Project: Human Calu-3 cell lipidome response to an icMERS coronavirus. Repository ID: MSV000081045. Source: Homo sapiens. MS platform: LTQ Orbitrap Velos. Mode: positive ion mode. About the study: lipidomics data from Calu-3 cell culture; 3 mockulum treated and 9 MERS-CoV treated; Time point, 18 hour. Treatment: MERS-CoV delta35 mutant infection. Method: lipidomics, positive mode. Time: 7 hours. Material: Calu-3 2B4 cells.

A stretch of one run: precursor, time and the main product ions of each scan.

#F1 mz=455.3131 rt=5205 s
267.1898:10 315.2096:28 325.2629:13 329.2735:22 367.3315:17 369.7238:13 371.2001:33 372.1636:12 373.0990:33 395.2998:48 396.3723:11 397.2786:18 437.3735:100 438.4001:29

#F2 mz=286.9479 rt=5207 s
104.9920:100 108.9232:3 110.9545:3 144.9196:2 160.9750:5 171.0687:3 177.0676:59 218.9294:3 224.9687:4 245.8461:3

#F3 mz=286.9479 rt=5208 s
104.9448:100 129.0160:7 177.1316:22 205.0131:20 213.2063:15 225.0343:10 227.1834:23 228.1388:8 229.0408:21 241.2068:7 244.2021:11 252.2696:6 269.3188:29 270.0400:6

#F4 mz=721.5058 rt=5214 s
184.0645:25 397.3431:15 597.5262:29 603.5605:12 606.8303:13 636.2197:16 639.2881:13 658.5132:18 661.2350:54 664.0002:13 679.2789:13 685.4583:21 703.7610:100 704.6829:30

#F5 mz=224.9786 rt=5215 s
121.0459:6 123.0724:4 137.1021:5 153.1702:6 165.0665:12 167.0229:6 168.0859:5 179.1544:26 182.1057:10 183.1904:11 183.9886:18 189.1889:18 207.1367:100 208.2297:11

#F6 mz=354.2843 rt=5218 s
102.9918:100 175.0580:57 182.1490:4 252.1919:3 269.0402:6 273.0775:4 294.2740:5 295.0541:9 308.0360:3 312.1448:4 313.2473:3 319.3845:5 336.3904:40 337.3393:38

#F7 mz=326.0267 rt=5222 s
181.2339:4 210.0578:4 222.1100:4 243.9258:4 251.0879:5 252.2396:5 263.8192:3 265.9760:100 266.9774:40 267.8657:6 280.2519:7 307.3154:5 308.1736:44 309.0799:16

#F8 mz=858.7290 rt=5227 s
184.0374:100 277.2527:3 594.6586:7 630.7086:4 773.9415:4 797.0313:4 798.2374:8 799.0195:7 799.7486:9 801.3415:3 815.8186:3 840.4164:5 841.1171:10 841.8960:8

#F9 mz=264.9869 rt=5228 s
95.0852:1 97.1009:3 109.1012:1 111.1169:2 121.1011:2 123.1168:2 135.1171:3 221.9930:5 222.9769:100 223.9782:70 224.9789:22 247.2421:9 247.9723:2 264.9872:80

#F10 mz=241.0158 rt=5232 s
138.9898:3 145.0269:2 166.9973:2 180.9451:100 181.8950:75 182.9955:7 195.1013:5 197.0335:3 198.9884:8 199.8860:3 205.1843:10 213.0613:5 223.1203:50 224.0689:4

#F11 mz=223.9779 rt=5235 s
110.1167:22 124.0419:50 141.1544:15 148.0673:29 164.0408:100 167.1110:13 181.1142:29 182.1197:47 183.0768:17 192.1727:11 205.1518:12 206.1882:90 207.1573:93 208.0602:16

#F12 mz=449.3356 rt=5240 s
85.1106:10 141.0825:36 142.0911:26 289.2698:21 290.2833:32 291.1973:35 308.2678:12 309.3062:17 365.2947:16 389.3241:16 391.1875:15 403.3662:13 431.4222:100 432.4995:19

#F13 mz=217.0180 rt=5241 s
83.0448:5 111.1167:8 128.9711:10 132.9262:10 145.0209:4 155.0325:47 155.9607:3 157.0870:76 158.0524:5 159.0002:4 173.0932:100 173.9270:6 175.1385:13 199.1323:63

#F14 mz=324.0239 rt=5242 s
168.9715:7 180.0113:19 236.2901:8 239.0288:7 243.0996:13 263.1917:8 264.0423:93 264.9901:100 266.0690:28 281.2593:8 282.1807:9 305.1630:30 306.2321:93 307.2453:30

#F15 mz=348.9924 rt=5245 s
143.9951:43 164.9927:39 184.9865:73 216.0734:46 238.2720:48 288.9852:100 315.0457:47 331.2404:64

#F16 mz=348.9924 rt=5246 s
167.0439:7 179.2123:7 187.0361:6 236.0345:6 261.2127:8 269.0404:6 289.1846:31 291.0830:17 293.2021:7 303.2246:9 321.3130:11 331.1708:100 332.2018:16 339.9673:8

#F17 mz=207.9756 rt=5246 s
151.1227:1 166.0864:5 190.1247:1 191.0724:1 195.2038:2 207.9762:100

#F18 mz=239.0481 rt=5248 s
116.9678:28 117.9710:10 138.0004:57 138.9850:4 156.0106:5 162.0005:32 179.0269:100 180.0108:7 180.9950:42 182.1541:11 195.0367:7 196.0394:34 197.0405:70 222.1861:4

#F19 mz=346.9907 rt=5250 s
177.1223:30 187.0064:29 203.1337:28 227.0681:18 262.1143:20 266.9830:15 273.2666:15 287.1504:55 289.1564:36 291.2750:21 303.1855:21 305.1714:13 329.2895:100 330.3064:17

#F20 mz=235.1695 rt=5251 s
95.1289:2 138.1082:4 151.1877:4 161.1538:10 163.2009:2 172.1211:3 175.1733:18 177.1770:5 191.1876:3 193.0391:100 194.0465:4 207.2138:5 217.1745:41 218.1508:10

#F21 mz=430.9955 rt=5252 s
98.9839:100 104.9920:21 208.9533:42 210.9504:22 231.2494:4 242.1232:3 311.2940:23 312.2960:5 318.9198:5 320.9216:7 340.9957:3 343.0133:7 361.0240:5 417.0530:3

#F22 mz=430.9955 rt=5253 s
104.9876:8 208.8969:12 311.2810:36 312.2695:10 318.9193:47 320.9118:100 343.0623:17 349.0599:21 371.0583:24 373.1796:11 389.2526:8 395.3691:10 413.2993:30 414.2997:6

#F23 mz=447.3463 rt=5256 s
82.9760:2 85.0054:20 99.0368:20 140.1743:2 141.0807:77 148.9515:6 166.9894:1 286.9502:1 289.0459:100 307.1756:35 387.1886:1 389.3934:1 429.4360:5 431.1668:4

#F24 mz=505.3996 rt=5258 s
239.1742:6 365.2206:7 431.3240:8 445.2861:17 446.5236:23 449.1195:8 459.3556:6 460.6579:6 461.7904:14 463.5124:15 469.5191:8 487.5146:100 488.4105:40 497.0154:52

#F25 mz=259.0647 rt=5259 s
120.8448:16 135.0152:14 156.9708:54 161.1429:27 175.9661:18 199.1346:31 201.0132:29 203.1371:36 213.0942:53 215.0446:23 217.0899:100 231.0767:16 241.2010:83 242.2118:37

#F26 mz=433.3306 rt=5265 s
98.9839:100 104.9923:8 123.0805:4 149.0233:34 185.9087:3 186.9957:19 208.9534:21 210.9506:27 238.9993:8 242.1456:4 287.7265:5 319.1765:4 399.1214:4 410.6725:5

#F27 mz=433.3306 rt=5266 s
85.0758:34 127.1287:52 141.1205:78 268.9822:41 275.1382:98 289.1676:94 293.2191:27 307.2263:41 320.9879:100 322.9739:59 373.1658:27 375.2634:26 415.3428:99 416.3014:72

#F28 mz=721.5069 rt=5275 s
184.0904:48 397.4456:21 533.4658:21 636.0814:39 637.3872:23 639.4673:28 657.8937:29 661.4022:75 662.6692:30 674.7748:30 702.8542:27 703.7025:100 704.7972:53 705.4989:22

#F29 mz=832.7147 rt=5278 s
184.0134:100 185.1006:7 281.1759:7 355.0822:17 356.1927:16 503.3384:7 577.0770:11 743.3108:8 747.4747:8 772.5101:7 773.5034:20 774.7385:20 814.9007:41 815.7372:18

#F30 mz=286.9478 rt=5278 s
99.1296:2 104.9921:100 123.0391:3 124.9996:4 134.0625:2 177.0675:35 203.1982:2 213.9866:2 224.9672:4

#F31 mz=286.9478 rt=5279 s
104.9812:100 161.0789:5 177.1571:29 187.0716:7 205.0389:9 213.1374:11 227.1615:16 228.9497:31 244.0321:8 245.1937:7 259.1787:10 268.2779:10 269.2542:44 270.2325:5

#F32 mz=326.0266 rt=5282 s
194.1071:5 199.1758:5 251.2137:7 263.2042:7 264.1973:5 264.9752:5 266.0259:100 266.9741:64 268.1033:6 269.1179:4 282.1100:5 284.2972:5 308.2171:44 309.2133:14

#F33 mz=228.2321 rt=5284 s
102.1360:20 127.9069:93 154.9503:14 168.0894:66 170.2177:36 172.1321:10 182.1784:10 184.9095:21 186.1402:23 187.0407:16 192.2470:15 193.1863:15 210.1665:100 211.1702:19

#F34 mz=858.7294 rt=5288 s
183.9742:100 463.1202:6 594.6036:4 629.7557:4 771.8994:5 776.8901:7 798.7387:11 799.6151:6 822.7374:6 823.7222:4 837.7891:5 840.7300:14 841.7706:8 849.8114:4

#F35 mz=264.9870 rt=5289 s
95.0854:2 97.1010:3 109.1012:2 111.1169:2 121.1011:1 135.1170:2 149.1322:2 221.9928:5 222.9770:100 223.9782:75 224.9790:24 247.2422:9 247.9722:2 264.9872:82

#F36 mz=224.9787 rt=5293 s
123.0682:6 137.0587:7 151.1876:6 155.1540:5 163.1677:6 165.0721:11 167.1047:8 168.1660:7 179.1175:10 183.1764:12 184.0656:11 197.2385:9 207.1201:100 208.1515:13

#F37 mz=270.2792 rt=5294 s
166.9888:11 181.1312:10 184.9449:15 188.0096:25 189.1511:19 197.0955:11 210.0993:13 212.1227:10 216.1569:15 228.1961:33 234.2715:15 235.1898:19 252.1593:97 253.1783:100

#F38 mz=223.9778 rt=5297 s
110.0462:36 116.0763:34 124.0285:46 148.1141:49 163.0892:16 164.0925:100 165.1062:21 167.1150:24 178.0751:43 182.1124:56 182.9893:28 196.1594:18 206.1869:75 207.1508:84

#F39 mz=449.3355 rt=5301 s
99.0425:50 107.1029:39 122.1624:51 149.0241:88 150.0270:100 157.0690:40 182.9070:38 207.9520:53 213.9304:42 266.9856:69 284.8029:52 352.7589:43

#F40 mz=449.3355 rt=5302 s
85.0877:16 100.1244:12 141.0557:37 142.1024:33 143.1684:12 289.2764:20 290.1943:51 291.1964:39 309.2989:13 389.3264:44 390.3969:22 391.3123:22 431.3668:100 432.4605:31

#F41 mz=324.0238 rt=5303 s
180.0734:6 208.1052:6 222.2103:6 236.1461:8 264.0425:83 264.9465:100 266.0262:17 267.0711:6 278.3122:8 282.2053:10 296.3293:6 305.2875:23 306.2577:95 307.2408:29

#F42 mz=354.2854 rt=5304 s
103.0102:100 175.0845:58 182.9768:3 239.1630:3 267.1147:5 269.0844:4 294.2339:8 295.1136:7 296.2568:3 297.2258:3 313.1734:4 318.2381:4 336.3004:25 337.3194:44

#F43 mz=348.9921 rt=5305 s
109.1014:44 139.1100:35 139.1155:33 159.1257:36 173.2191:36 288.9833:100 297.2239:37 313.9951:31 314.0131:32 314.7194:35 331.2557:37

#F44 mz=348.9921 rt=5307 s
123.1218:10 133.0469:7 156.9578:6 217.1779:6 261.1093:19 267.0721:17 272.9367:7 275.3265:8 289.1393:22 291.1470:12 308.1491:8 321.2860:11 331.3313:100 332.3086:14

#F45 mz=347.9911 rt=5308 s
102.9110:60 106.1342:66 149.1539:60 180.8747:68 204.8797:68 205.9630:97 241.8440:70 307.2054:65 330.2783:100 338.9886:68

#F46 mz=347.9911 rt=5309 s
86.0947:16 220.0999:13 223.1547:15 263.2276:17 266.0291:22 274.1823:20 288.2430:47 302.7250:15 304.2530:35 313.2643:21 320.2477:16 329.2549:25 330.3221:100 331.2642:46

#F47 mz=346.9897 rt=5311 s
122.9432:7 191.1094:10 231.2093:9 235.1693:10 249.2149:8 259.3162:8 286.1053:7 287.1169:21 289.0878:15 305.0471:7 312.0186:9 315.2074:12 329.3022:100 330.3028:18

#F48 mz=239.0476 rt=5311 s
116.9679:48 117.9712:20 138.0004:100 138.9844:11 156.0111:11 162.0004:39 179.0268:80 180.0109:8 180.9951:56 182.1541:18 196.0394:34 196.1691:6 197.0408:66 222.1852:6

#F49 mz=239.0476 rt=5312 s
124.0838:4 132.9751:11 164.0982:4 177.0733:5 178.9613:100 180.0135:3 181.0094:7 182.2048:9 193.1216:7 196.0503:18 196.9785:46 203.1067:5 221.2108:44 222.1591:10

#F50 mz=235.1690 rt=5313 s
97.0686:4 121.0325:4 133.0245:3 137.0876:5 172.1320:3 177.1659:12 179.1135:20 180.1165:3 191.1996:5 193.0349:100 194.0076:7 207.2014:8 217.1817:42 218.2200:4

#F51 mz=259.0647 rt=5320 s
156.9082:29 174.9887:14 183.1300:18 185.1105:12 186.0906:13 187.1404:18 196.0104:13 199.1192:19 202.0525:13 203.0265:17 217.1414:100 231.1071:29 241.0728:78 242.1447:33

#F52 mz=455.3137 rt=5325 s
323.1827:17 325.1404:35 329.1129:21 370.8803:31 372.9258:69 381.2783:28 395.1715:80 396.2426:22 397.2245:36 398.1169:18 425.1821:16 437.2493:100 438.3083:49 446.7642:30

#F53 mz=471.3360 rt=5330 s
270.3146:59 297.2282:21 383.3758:50 385.4726:28 387.2082:17 389.1625:17 397.3244:22 411.2661:53 412.1763:30 413.4966:54 435.3607:26 453.4103:100 454.2450:76 455.3525:16

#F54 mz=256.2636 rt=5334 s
137.0706:5 152.9995:3 180.1207:8 195.1276:3 196.2131:15 197.1688:6 198.1377:3 210.2505:3 214.1302:4 215.1090:5 220.2200:3 238.1611:32 239.2750:22 256.2597:100

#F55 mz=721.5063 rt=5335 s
183.9421:58 451.4402:27 492.0676:23 508.3668:28 537.5529:35 581.0184:40 599.1570:31 623.5325:25 661.4716:100 662.1926:41 702.8821:61 703.8126:63 704.8484:42 709.8850:23

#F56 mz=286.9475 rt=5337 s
91.0901:2 104.9921:100 124.9990:3 130.0297:3 135.0012:2 140.9467:3 160.9760:4 167.8853:2 176.0648:2 177.0677:46 204.7838:2 205.0466:3 232.0673:2

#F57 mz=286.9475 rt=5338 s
104.8985:100 129.0081:11 154.9417:16 176.9614:17 183.1022:9 199.0833:10 204.9423:16 227.0432:14 229.0959:24 241.1306:11 244.1684:14 255.0861:11 269.1514:68 270.1848:23

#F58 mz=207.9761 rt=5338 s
166.0858:4 190.1206:1 207.9760:100

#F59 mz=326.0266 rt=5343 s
154.9998:3 241.1212:6 251.1306:4 252.2307:4 264.1349:3 265.0856:12 265.9722:100 266.9840:45 280.2355:3 284.1715:6 285.2485:3 290.2006:7 308.1927:53 309.2107:13

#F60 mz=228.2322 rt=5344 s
114.0704:14 128.0934:62 155.1587:8 167.9983:29 168.9846:21 170.1362:37 171.0524:12 182.1611:13 185.0995:9 186.1050:37 193.2174:34 210.1802:100 211.1248:51 212.0904:11

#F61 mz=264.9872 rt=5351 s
95.0852:3 97.1009:2 109.1009:3 111.1167:2 121.1013:1 135.1171:3 149.1321:2 163.1480:2 221.9928:5 222.9769:100 223.9781:76 224.9790:20 247.2422:9 264.9871:83

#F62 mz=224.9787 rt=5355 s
129.0895:7 137.1137:9 153.1297:8 164.0902:11 165.0963:16 167.0441:6 179.0582:26 182.1759:10 183.0389:16 183.9010:9 189.1216:10 207.1174:100 208.1583:23 224.9768:6

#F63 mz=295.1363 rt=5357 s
123.1072:10 125.0745:8 177.2177:8 179.1127:22 221.2292:13 235.1807:23 236.2715:7 237.0906:25 249.3067:11 253.2191:9 259.1604:11 263.3182:8 277.2194:100 278.2261:21

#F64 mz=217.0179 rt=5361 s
59.0078:7 143.1404:9 155.0517:57 156.0115:4 157.0378:100 158.0190:7 160.9260:7 173.1076:47 175.0908:12 183.1367:7 188.9724:4 199.0486:91 200.1101:14 201.9439:4

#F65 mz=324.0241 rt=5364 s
180.0531:19 181.0153:9 247.0523:9 263.9612:100 264.9740:95 266.0407:24 267.0484:9 281.0325:9 282.1698:22 288.1546:11 289.2587:10 305.3235:16 306.2286:64 307.2226:29

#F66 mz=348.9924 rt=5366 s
104.9922:51 205.9641:49 227.0528:39 247.3095:38 288.9821:100 304.8928:42 319.1030:41 328.2664:41

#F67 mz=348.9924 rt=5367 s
179.0070:10 195.2129:13 247.1216:10 261.2374:10 267.2740:13 289.0812:28 291.2037:15 305.2552:15 307.2041:19 308.2669:11 313.3377:13 321.2433:9 331.3451:100 332.2612:9

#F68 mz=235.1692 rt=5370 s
123.1151:6 135.0936:10 147.0013:6 151.0415:3 161.0704:3 175.0616:12 177.2137:7 179.0467:18 189.0998:8 192.9843:100 194.0909:3 199.1817:7 217.1997:51 218.1142:3

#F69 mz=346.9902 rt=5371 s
167.0577:9 177.1500:9 187.0468:12 192.9489:8 219.2475:9 265.0036:8 287.1229:32 303.3514:14 304.1685:26 305.9935:11 311.2499:9 328.3630:10 329.2599:100 330.0781:14

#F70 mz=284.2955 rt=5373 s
134.1568:5 137.0612:5 165.1509:5 197.1925:4 200.1487:3 203.1826:5 213.2189:4 223.0712:5 225.1462:11 239.2013:3 247.2913:6 249.3128:43 266.1740:42 267.2330:100

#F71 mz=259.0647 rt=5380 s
137.1316:12 147.1010:18 149.0328:13 156.9701:18 174.9182:10 177.2219:17 199.0221:22 202.1137:11 211.1244:10 215.1516:9 216.9947:100 231.2485:9 241.1060:67 242.0677:60

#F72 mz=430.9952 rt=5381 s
98.9839:100 104.9921:23 160.1132:3 161.1895:3 208.9531:40 210.9502:19 212.2410:3 311.2943:33 312.2995:6 320.9205:5 332.0963:3 343.0143:7 362.1958:3 399.3831:3

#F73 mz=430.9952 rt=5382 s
104.9814:7 209.0003:9 211.0131:7 311.3862:25 312.3257:7 318.9202:42 320.9195:100 343.2289:6 349.0379:26 371.2946:11 372.8655:13 412.4110:6 413.4077:17 414.4356:9

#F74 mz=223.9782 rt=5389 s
110.0380:36 116.0768:27 124.1472:53 140.1599:21 147.9855:38 163.9330:98 165.0642:19 166.1901:30 167.0516:37 178.0847:23 180.1188:32 182.1368:33 206.1290:94 207.1221:100

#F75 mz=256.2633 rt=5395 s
102.1081:14 164.1117:12 166.2034:13 180.0188:31 184.0825:10 188.1140:17 196.1334:32 213.0786:12 214.1863:33 220.1223:14 228.0313:20 238.1648:100 239.1580:68 239.8226:17

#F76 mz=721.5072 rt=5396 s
184.0625:44 449.3477:32 469.4610:16 505.4196:20 541.0698:19 636.3199:32 637.2814:27 661.5256:77 662.3700:34 663.2913:57 703.5417:100 704.4222:55 705.4998:19 712.9700:17

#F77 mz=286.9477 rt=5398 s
90.8890:2 104.9921:100 123.0822:2 125.1380:2 160.9777:4 167.1866:2 177.0676:44 204.9609:3 207.0543:2 236.1500:3

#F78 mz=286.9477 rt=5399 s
104.9141:100 155.1301:10 169.0693:6 177.1775:15 187.0235:9 205.0284:27 213.1143:9 224.9179:8 227.0619:23 228.1948:11 228.9882:7 251.2614:7 269.0070:50 270.2004:28

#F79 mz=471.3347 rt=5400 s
209.2080:22 271.3182:24 329.2451:23 339.1646:30 383.1743:28 387.2636:48 397.2734:33 411.2207:73 412.3904:31 413.1872:36 414.2527:26 453.4102:100 454.3754:40 462.5391:31
